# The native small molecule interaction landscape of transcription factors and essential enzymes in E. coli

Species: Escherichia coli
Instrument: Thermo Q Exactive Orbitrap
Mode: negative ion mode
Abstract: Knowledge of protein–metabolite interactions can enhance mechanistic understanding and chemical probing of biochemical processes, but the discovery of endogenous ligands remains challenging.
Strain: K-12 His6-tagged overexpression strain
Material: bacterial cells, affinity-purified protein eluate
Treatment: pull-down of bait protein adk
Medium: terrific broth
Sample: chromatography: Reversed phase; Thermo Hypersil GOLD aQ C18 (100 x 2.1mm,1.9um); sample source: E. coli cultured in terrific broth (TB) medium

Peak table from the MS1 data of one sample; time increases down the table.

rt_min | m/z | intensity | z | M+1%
0.10 | 197.987 | 1.2e4 | - | -
0.10 | 1281.973 | 1.1e4 | - | -
0.10 | 267.232 | 9.6e3 | - | -
0.12 | 156.074 | 9.6e3 | - | -
0.15 | 348.837 | 8.8e3 | - | -
0.19 | 148.039 | 8.4e3 | - | -
0.21 | 492.808 | 1.4e4 | - | -
0.21 | 356.000 | 1.3e4 | - | -
0.23 | 149.955 | 1.3e4 | - | -
0.25 | 147.044 | 1.3e4 | - | -
0.27 | 352.857 | 1.4e4 | - | -
0.27 | 282.948 | 1.2e4 | - | -
0.27 | 129.036 | 1.1e4 | - | -
0.30 | 134.060 | 1.2e4 | - | -
0.34 | 226.181 | 1.3e4 | - | -
0.34 | 127.002 | 1.2e4 | - | -
0.34 | 123.027 | 1.2e4 | - | -
0.34 | 297.170 | 1.1e4 | - | -
0.36 | 426.836 | 1.1e4 | - | -
0.40 | 131.045 | 1.1e4 | - | -
0.40 | 270.252 | 9.5e3 | - | -
0.42 | 194.977 | 1.5e4 | - | -
0.42 | 197.909 | 1.4e4 | - | -
0.42 | 181.122 | 9.6e3 | - | -
0.45 | 506.831 | 9.6e3 | - | -
0.49 | 182.873 | 1.2e4 | - | -
0.49 | 201.131 | 9.4e3 | - | -
0.51 | 270.904 | 1.3e4 | - | -
0.53 | 274.887 | 1.7e4 | - | -
0.53 | 193.910 | 1.6e4 | - | -
0.53 | 194.833 | 1.5e4 | - | -
0.53 | 368.870 | 1.4e4 | - | -
0.53 | 306.849 | 1.2e4 | - | -
0.53 | 196.082 | 1.2e4 | - | -
0.53 | 177.902 | 1.0e4 | - | -
0.55 | 169.907 | 1.6e4 | - | -
0.55 | 216.033 | 1.2e4 | - | -
0.55 | 119.052 | 1.2e4 | - | -
0.57 | 275.880 | 1.4e4 | - | -
0.57 | 290.893 | 1.1e4 | - | -
0.57 | 322.868 | 9.6e3 | - | -
0.60 | 119.049 | 1.1e4 | - | -
0.60 | 265.144 | 1.1e4 | - | -
0.62 | 192.853 | 1.7e4 | - | -
0.62 | 170.118 | 1.3e4 | - | -
0.62 | 144.991 | 1.1e4 | - | -
0.66 | 270.252 | 1.1e4 | - | -
0.66 | 241.071 | 9.6e3 | - | -
0.68 | 123.055 | 1.5e4 | - | -
0.68 | 282.947 | 1.4e4 | - | -
0.68 | 186.084 | 1.4e4 | - | -
0.68 | 164.034 | 1.0e4 | - | -
0.70 | 193.050 | 1.3e4 | - | -
0.72 | 231.005 | 1.2e4 | - | -
0.72 | 237.149 | 1.0e4 | - | -
0.75 | 297.959 | 1.3e4 | - | -
0.75 | 180.065 | 1.3e4 | - | -
0.75 | 120.080 | 1.3e4 | - | -
0.75 | 285.271 | 1.3e4 | - | -
0.75 | 277.144 | 1.2e4 | - | -
0.75 | 129.036 | 1.2e4 | - | -
0.75 | 313.165 | 1.2e4 | - | -
0.77 | 216.853 | 8.1e4 | - | -
0.77 | 112.003 | 1.1e4 | - | -
0.79 | 161.912 | 5.2e4 | - | -
0.79 | 217.853 | 2.0e4 | - | -
0.79 | 160.948 | 9.7e3 | - | -
0.83 | 1281.974 | 1.3e4 | - | -
0.87 | 208.934 | 6.6e4 | - | -
0.91 | 193.034 | 1.3e5 | - | -
0.91 | 158.992 | 1.1e5 | - | -
0.91 | 387.187 | 7.1e4 | - | -
0.91 | 151.006 | 6.4e4 | - | -
0.93 | 245.066 | 1.4e5 | - | -
0.93 | 169.050 | 1.4e5 | - | -
0.93 | 353.145 | 1.4e5 | - | -
0.93 | 265.092 | 1.3e5 | - | -
0.93 | 247.082 | 1.3e5 | - | -
0.93 | 355.160 | 1.2e5 | - | -
0.93 | 217.034 | 1.2e5 | - | -
0.93 | 263.077 | 1.1e5 | - | -
0.93 | 105.018 | 1.1e5 | - | -
0.93 | 114.018 | 1.1e5 | - | -
0.93 | 227.055 | 1.0e5 | - | -
0.93 | 181.013 | 9.9e4 | - | -
0.93 | 249.061 | 9.8e4 | - | -
0.93 | 124.039 | 9.8e4 | - | -
0.93 | 209.066 | 9.8e4 | - | -
0.93 | 242.066 | 9.5e4 | - | -
0.93 | 154.013 | 9.4e4 | - | -
0.93 | 280.974 | 9.1e4 | - | -
0.93 | 243.051 | 9.1e4 | - | -
0.93 | 277.093 | 8.9e4 | - | -
0.93 | 173.008 | 8.9e4 | - | -
0.93 | 213.040 | 8.5e4 | - | -
0.93 | 158.045 | 8.2e4 | - | -
0.93 | 182.008 | 7.7e4 | - | -
0.93 | 157.013 | 7.5e4 | - | -
0.93 | 202.071 | 7.0e4 | - | -
0.93 | 137.939 | 5.6e4 | - | -
